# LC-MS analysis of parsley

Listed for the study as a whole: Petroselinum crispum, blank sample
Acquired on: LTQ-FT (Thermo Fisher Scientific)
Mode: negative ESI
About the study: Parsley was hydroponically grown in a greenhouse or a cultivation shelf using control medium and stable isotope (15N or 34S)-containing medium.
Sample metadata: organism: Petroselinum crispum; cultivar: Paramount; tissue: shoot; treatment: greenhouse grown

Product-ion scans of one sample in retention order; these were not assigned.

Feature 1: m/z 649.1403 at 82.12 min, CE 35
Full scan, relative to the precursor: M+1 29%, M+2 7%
No.	mass/charge	rel_int
1	268.982	21
2	280.218	21
3	313.235	41
4	397.255	25
5	420.517	29
6	495.539	24
7	504.367	101
8	514.437	35
9	546.274	45
10	551.535	24
11	554.933	22
12	559.427	40
13	564.042	187
14	565.180	155
15	571.068	28
16	588.609	28
17	591.737	35
18	601.098	35
19	602.195	33
20	603.139	56
21	604.719	257
22	605.394	999
23	607.330	43
24	613.530	107
25	631.370	109

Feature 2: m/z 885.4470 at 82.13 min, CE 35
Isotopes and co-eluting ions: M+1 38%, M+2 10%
No.	mass/charge	rel_int
1	383.196	77
2	415.115	77
3	469.431	564
4	517.351	184
5	523.163	160
6	543.088	430
7	581.680	125
8	623.405	113
9	625.412	736
10	651.216	196
11	667.440	191
12	683.648	160
13	691.239	118
14	725.104	280
15	743.116	148
16	749.241	135
17	779.291	103
18	798.726	999
19	801.106	280
20	815.473	399
21	820.822	185
22	846.112	369
23	857.634	134
24	865.751	326
25	867.081	770
26	867.745	864

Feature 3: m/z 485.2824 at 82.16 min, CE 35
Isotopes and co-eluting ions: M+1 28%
No.	mass/charge	rel_int
1	280.135	443
2	281.223	52
3	372.128	27
4	386.296	43
5	413.257	65
6	414.374	22
7	421.411	434
8	422.441	92
9	427.338	61
10	428.293	250
11	429.263	343
12	430.343	68
13	455.332	69
14	467.448	37
15	469.312	999
16	470.391	641
17	471.307	85

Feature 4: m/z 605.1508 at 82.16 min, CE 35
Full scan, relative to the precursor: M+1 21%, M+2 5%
No.	mass/charge	rel_int
1	269.098	999
2	311.111	48
3	443.199	41
4	455.187	26
5	473.191	276
6	545.134	317
7	563.227	643

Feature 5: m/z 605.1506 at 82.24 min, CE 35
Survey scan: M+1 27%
No.	mass/charge	rel_int
1	269.091	999
2	311.075	40
3	443.193	47
4	473.163	374
5	545.224	356
6	563.184	682

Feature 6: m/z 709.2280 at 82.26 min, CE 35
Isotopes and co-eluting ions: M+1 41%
No.	mass/charge	rel_int
1	279.330	174
2	280.298	130
3	281.250	48
4	446.817	32
5	448.901	22
6	471.229	999
7	476.400	27
8	514.510	80
9	515.134	611
10	651.500	23
11	665.127	28
12	690.380	30
13	691.380	51

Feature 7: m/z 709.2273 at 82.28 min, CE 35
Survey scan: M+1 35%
No.	mass/charge	rel_int
1	277.262	48
2	278.238	63
3	279.301	136
4	471.310	999
5	514.529	96
6	515.150	560
7	662.551	23
8	665.260	20
9	691.324	67

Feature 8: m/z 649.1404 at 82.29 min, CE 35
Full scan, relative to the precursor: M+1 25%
No.	mass/charge	rel_int
1	269.110	34
2	428.988	21
3	564.128	55
4	565.462	22
5	570.119	23
6	571.487	26
7	587.979	36
8	589.309	22
9	601.928	21
10	602.897	48
11	603.819	31
12	605.123	999
13	613.277	21
14	620.993	31
15	631.272	72

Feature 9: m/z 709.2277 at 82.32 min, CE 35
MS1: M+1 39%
No.	mass/charge	rel_int
1	279.327	111
2	280.336	71
3	456.129	31
4	471.304	999
5	515.074	575
6	637.186	21

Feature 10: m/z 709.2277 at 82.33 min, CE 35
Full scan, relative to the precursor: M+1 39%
No.	mass/charge	rel_int
1	279.332	109
2	280.330	67
3	429.325	30
4	447.399	33
5	471.260	962
6	472.280	772
7	477.244	57
8	484.368	27
9	514.106	64
10	515.126	999
11	516.209	407
12	530.678	20
13	663.886	25
14	688.149	23
15	691.639	105
16	692.404	25

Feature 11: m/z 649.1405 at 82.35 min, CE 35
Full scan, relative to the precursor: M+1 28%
No.	mass/charge	rel_int
1	214.245	30
2	268.211	22
3	285.979	20
4	313.168	32
5	425.465	27
6	460.829	44
7	501.432	26
8	521.377	35
9	561.228	27
10	563.300	53
11	564.448	46
12	579.949	51
13	587.099	31
14	587.878	26
15	589.607	50
16	603.742	28
17	605.111	999
18	615.407	40
19	629.325	23
20	630.599	41
21	631.636	76
22	633.845	24

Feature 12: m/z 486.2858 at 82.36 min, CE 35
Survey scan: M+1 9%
No.	mass/charge	rel_int
1	280.141	358
2	281.148	166
3	386.138	23
4	387.350	26
5	413.237	42
6	414.294	44
7	421.385	217
8	422.383	352
9	423.437	45
10	427.222	50
11	428.224	191
12	429.261	346
13	430.381	198
14	431.425	29
15	455.291	30
16	456.366	35
17	469.327	519
18	470.368	999
19	471.326	358
20	472.387	29

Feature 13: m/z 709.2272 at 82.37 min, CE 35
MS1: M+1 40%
No.	mass/charge	rel_int
1	277.267	31
2	278.269	31
3	281.242	42
4	447.247	26
5	471.206	999
6	472.349	588
7	514.954	831
8	516.009	343
9	664.219	26
10	665.450	30
11	682.189	39
12	691.775	69
13	692.599	48

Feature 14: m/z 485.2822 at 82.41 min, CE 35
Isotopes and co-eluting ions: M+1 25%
No.	mass/charge	rel_int
1	265.227	26
2	280.167	453
3	281.216	173
4	372.206	22
5	386.195	38
6	387.304	29
7	413.216	50
8	414.357	51
9	421.401	370
10	422.425	298
11	427.437	67
12	428.290	221
13	429.307	406
14	430.276	172
15	455.272	50
16	456.305	43
17	467.501	25
18	469.287	764
19	470.320	999
20	471.361	331
21	472.324	25

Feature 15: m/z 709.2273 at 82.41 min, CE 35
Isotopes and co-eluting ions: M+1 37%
No.	mass/charge	rel_int
1	277.253	31
2	279.328	132
3	280.342	22
4	471.252	999
5	472.221	462
6	515.036	966
7	516.069	276
8	647.222	20
9	691.370	35

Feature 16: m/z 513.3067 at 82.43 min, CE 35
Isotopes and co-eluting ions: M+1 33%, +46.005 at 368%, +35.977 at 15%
No.	mass/charge	rel_int
1	193.000	581
2	254.168	29
3	277.286	197
4	278.323	421
5	281.082	20
6	284.181	36
7	287.315	26
8	294.124	20
9	307.263	42
10	309.189	49
11	311.230	27
12	315.197	22
13	327.180	49
14	335.203	72
15	339.187	40
16	347.092	56
17	351.365	32
18	367.148	55
19	381.402	28
20	385.417	36
21	389.212	30
22	421.354	22
23	442.345	30
24	447.320	22
25	454.522	93
26	455.278	114
27	456.158	115
28	457.489	41
29	468.078	36
30	469.393	79
31	471.351	999
32	479.490	26
33	483.233	286
34	487.292	34
35	497.445	208
36	500.200	92

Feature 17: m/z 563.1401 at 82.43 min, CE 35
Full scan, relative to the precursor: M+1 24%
No.	mass/charge	rel_int
1	269.141	999
2	311.203	26
3	413.269	21
4	431.117	147
5	443.212	32

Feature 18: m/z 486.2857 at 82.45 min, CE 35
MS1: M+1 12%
No.	mass/charge	rel_int
1	280.180	530
2	281.283	136
3	386.273	41
4	413.293	60
5	414.352	43
6	421.378	401
7	422.417	261
8	423.511	24
9	427.269	46
10	428.257	259
11	429.289	453
12	430.277	176
13	455.340	54
14	456.370	33
15	467.412	27
16	469.316	898
17	470.342	999
18	471.306	292

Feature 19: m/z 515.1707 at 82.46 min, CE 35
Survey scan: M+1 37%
No.	mass/charge	rel_int
1	192.986	457
2	269.293	21
3	278.232	269
4	282.776	62
5	285.198	21
6	306.095	102
7	307.231	53
8	321.249	29
9	325.116	23
10	328.296	23
11	335.041	33
12	368.028	27
13	373.199	37
14	411.091	37
15	427.079	24
16	431.331	47
17	439.280	57
18	453.161	62
19	454.782	28
20	456.072	132
21	457.278	24
22	462.536	30
23	468.865	43
24	469.513	92
25	471.207	999
26	473.506	30
27	483.182	206
28	496.399	109
29	497.428	213
30	500.149	64

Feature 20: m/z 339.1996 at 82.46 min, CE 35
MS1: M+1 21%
No.	mass/charge	rel_int
1	170.038	54
2	182.981	999
3	184.069	75
4	197.011	75
5	198.020	22
6	225.058	36
7	239.138	40
8	240.049	21
9	275.251	48
10	279.217	37
11	295.307	108
12	321.193	308
13	323.153	33
14	339.196	520

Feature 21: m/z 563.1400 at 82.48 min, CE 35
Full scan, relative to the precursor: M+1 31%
No.	mass/charge	rel_int
1	269.181	999
2	311.202	23
3	431.123	228
4	443.229	23

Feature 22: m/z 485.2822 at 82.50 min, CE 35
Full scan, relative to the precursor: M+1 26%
No.	mass/charge	rel_int
1	280.206	487
2	281.263	49
3	372.260	25
4	386.407	42
5	413.250	77
6	414.351	22
7	421.389	455
8	422.447	102
9	427.352	74
10	428.385	260
11	429.299	326
12	430.352	64
13	455.328	60
14	467.418	30
15	469.319	999
16	470.371	592
17	471.366	69

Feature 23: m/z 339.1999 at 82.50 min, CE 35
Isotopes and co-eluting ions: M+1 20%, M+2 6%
No.	mass/charge	rel_int
1	169.942	88
2	182.954	999
3	183.987	96
4	196.997	65
5	198.066	31
6	225.091	40
7	239.156	49
8	275.328	78
9	277.312	32
10	279.126	59
11	295.336	127
12	321.127	343
13	323.258	28

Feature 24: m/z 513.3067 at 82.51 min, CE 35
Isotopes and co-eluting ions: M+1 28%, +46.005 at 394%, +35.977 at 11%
No.	mass/charge	rel_int
1	193.077	579
2	278.210	85
3	282.985	25
4	284.163	45
5	295.232	33
6	309.233	22
7	311.290	23
8	313.103	31
9	318.962	46
10	321.106	52
11	327.370	67
12	329.400	31
13	335.283	64
14	341.199	33
15	347.166	102
16	350.090	29
17	354.330	39
18	355.284	26
19	369.190	103
20	378.258	28
21	425.365	61
22	443.732	25
23	445.287	27
24	453.358	35
25	455.129	226
26	456.176	100
27	457.405	38
28	467.251	35
29	469.117	28
30	471.250	999
31	475.186	29
32	479.356	39
33	481.310	40
34	483.349	112
35	496.710	68
36	497.401	322

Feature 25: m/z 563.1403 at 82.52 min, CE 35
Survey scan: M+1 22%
No.	mass/charge	rel_int
1	269.157	999
2	311.213	28
3	431.253	229
4	443.231	37

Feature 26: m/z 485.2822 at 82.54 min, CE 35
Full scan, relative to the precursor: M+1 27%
No.	mass/charge	rel_int
1	280.112	470
2	281.197	55
3	372.336	20
4	386.240	44
5	413.294	73
6	414.329	30
7	421.362	453
8	427.353	56
9	428.306	259
10	429.276	345
11	430.302	64
12	455.387	81
13	467.282	44
14	469.288	999
15	470.303	563
16	471.391	83

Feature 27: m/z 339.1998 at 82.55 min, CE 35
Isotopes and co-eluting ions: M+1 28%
No.	mass/charge	rel_int
1	169.981	79
2	182.993	999
3	184.096	81
4	197.096	74
5	198.105	22
6	225.022	45
7	239.126	35
8	253.088	25
9	254.154	23
10	275.297	46
11	279.245	42
12	295.283	121
13	321.254	285
14	323.329	28

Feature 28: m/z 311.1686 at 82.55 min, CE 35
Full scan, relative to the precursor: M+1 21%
No.	mass/charge	rel_int
1	170.102	74
2	182.974	999
3	184.051	107
4	197.153	38
5	198.073	33
6	211.082	23
7	212.154	46
8	225.211	46
9	237.299	21
10	239.178	53
11	251.183	34
12	253.162	39
13	255.219	21
14	267.188	109
15	269.319	66
16	283.149	52
17	293.259	396

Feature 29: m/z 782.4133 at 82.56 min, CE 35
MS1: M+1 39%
No.	mass/charge	rel_int
1	219.889	35
2	234.187	79
3	236.228	489
4	249.237	390
5	428.086	32
6	463.163	47
7	484.057	34
8	497.446	56
9	506.267	85
10	516.155	110
11	555.505	25
12	604.273	43
13	631.564	22
14	647.867	50
15	695.188	49
16	696.165	37
17	704.464	22
18	736.176	81
19	738.270	334
20	741.934	94
21	748.351	999
22	762.553	47
23	764.368	84

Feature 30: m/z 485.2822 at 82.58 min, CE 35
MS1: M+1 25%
No.	mass/charge	rel_int
1	280.148	483
2	281.160	46
3	372.312	25
4	386.218	50
5	413.325	65
6	421.371	494
7	422.485	123
8	427.289	63
9	428.278	248
10	429.266	351
11	430.300	64
12	455.305	66
13	467.384	38
14	469.287	999
15	470.305	574
16	471.405	87

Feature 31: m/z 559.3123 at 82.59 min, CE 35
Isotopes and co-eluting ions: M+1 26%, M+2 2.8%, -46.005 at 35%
No.	mass/charge	rel_int
1	253.231	81
2	277.260	834
3	513.062	999
4	515.357	54
5	523.457	22
6	540.691	47

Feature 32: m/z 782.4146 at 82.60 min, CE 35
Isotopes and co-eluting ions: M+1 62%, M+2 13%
No.	mass/charge	rel_int
1	234.210	82
2	235.012	37
3	236.191	730
4	249.247	775
5	253.159	44
6	295.364	50
7	372.382	23
8	412.291	30
9	463.655	32
10	472.004	69
11	485.292	21
12	488.061	23
13	498.445	68
14	504.151	51
15	516.213	84
16	559.362	48
17	591.095	81
18	604.296	33
19	620.225	20
20	629.124	30
21	643.280	33
22	695.358	187
23	730.610	26
24	736.177	103
25	738.320	95
26	748.364	999
27	763.440	41
28	764.307	140

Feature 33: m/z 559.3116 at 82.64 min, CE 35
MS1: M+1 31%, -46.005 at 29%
No.	mass/charge	rel_int
1	253.077	73
2	277.274	767
3	491.227	21
4	513.135	999
5	527.979	50
6	541.373	38

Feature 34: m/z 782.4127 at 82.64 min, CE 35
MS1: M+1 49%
No.	mass/charge	rel_int
1	236.256	420
2	249.178	566
3	252.985	56
4	286.109	24
5	431.164	55
6	467.495	33
7	472.145	115
8	498.380	94
9	506.110	86
10	516.323	117
11	537.427	22
12	559.136	41
13	604.331	45
14	612.134	25
15	618.321	34
16	681.000	29
17	708.303	36
18	721.583	47
19	738.007	101
20	738.627	36
21	748.362	999
22	764.532	48
23	773.199	36

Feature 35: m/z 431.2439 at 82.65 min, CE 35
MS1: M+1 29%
No.	mass/charge	rel_int
1	144.983	999
2	163.045	51
3	269.038	188
4	387.238	39
5	412.170	22
6	413.261	49

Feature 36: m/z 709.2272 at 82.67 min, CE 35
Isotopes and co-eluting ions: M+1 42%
No.	mass/charge	rel_int
1	277.295	164
2	278.289	126
3	279.342	310
4	280.286	148
5	378.466	23
6	429.226	26
7	439.157	23
8	445.378	23
9	446.405	57
10	448.084	24
11	456.289	35
12	471.301	999
13	494.979	28
14	515.051	685
15	611.525	22
16	624.910	26
17	639.316	20
18	662.701	33
19	664.290	26
20	666.349	29
21	690.345	43
22	691.684	49

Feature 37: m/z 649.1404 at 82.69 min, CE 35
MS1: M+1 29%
No.	mass/charge	rel_int
1	499.297	21
2	547.252	21
3	589.329	43
4	602.939	29
5	604.036	24
6	605.134	999
7	607.019	53
8	618.188	47
9	628.996	26
10	630.543	41
11	631.432	65

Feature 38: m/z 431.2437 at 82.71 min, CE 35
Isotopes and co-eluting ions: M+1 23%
No.	mass/charge	rel_int
1	144.974	999
2	163.025	47
3	269.132	81
4	285.236	73
5	412.400	24
6	413.252	38

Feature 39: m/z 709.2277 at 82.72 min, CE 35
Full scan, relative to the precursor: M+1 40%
No.	mass/charge	rel_int
1	249.283	25
2	277.298	125
3	278.288	183
4	280.332	204
5	281.234	43
6	282.998	27
7	343.101	25
8	369.188	29
9	446.417	44
10	447.335	31
11	471.311	999
12	476.419	39
13	495.153	20
14	508.119	26
15	514.534	122
16	515.162	410
17	549.696	25
18	592.766	22
19	604.845	26
20	624.575	45
21	650.128	21
22	664.399	21
23	665.108	38
24	690.122	76
25	691.366	66

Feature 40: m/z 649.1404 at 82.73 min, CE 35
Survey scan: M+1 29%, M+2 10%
No.	mass/charge	rel_int
1	280.941	30
2	404.041	23
3	480.042	41
4	517.321	32
5	573.676	22
6	588.511	20
7	605.226	999
8	607.015	38
9	613.424	23
10	630.405	24
11	631.745	38
12	638.553	27
